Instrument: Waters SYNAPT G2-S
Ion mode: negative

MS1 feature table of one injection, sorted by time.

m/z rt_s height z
395.061 87 7.9e4 -
224.019 87 7.7e4 -
798.555 87 7.2e4 -
406.060 87 7.0e4 -
712.681 87 6.9e4 -
674.735 87 6.8e4 -
771.669 87 6.1e4 -
318.855 87 6.0e4 -
354.996 87 5.6e4 -
613.769 87 5.6e4 -
810.650 87 5.3e4 -
164.936 87 5.3e4 -
414.852 87 5.3e4 -
370.805 87 4.7e4 -
517.804 87 4.6e4 -
653.730 87 4.6e4 -
619.776 87 4.5e4 -
494.075 87 4.4e4 -
733.712 87 4.2e4 -
404.047 87 4.2e4 -
678.610 87 3.9e4 -
136.940 87 3.8e4 -
342.909 87 3.7e4 -
533.784 87 3.5e4 -
675.711 87 3.2e4 -
472.785 89 4.6e5 -
450.801 89 3.7e5 1
608.706 89 3.0e5 1
336.860 89 2.9e5 -
434.830 89 2.8e5 1
490.756 89 1.8e5 -
592.730 89 1.7e5 -
570.752 89 1.6e5 -
744.624 89 1.6e5 -
456.808 89 1.5e5 -
474.778 89 1.5e5 -
238.074 89 1.4e5 -
766.605 89 1.4e5 -
586.722 89 1.4e5 -
497.080 89 1.4e5 -
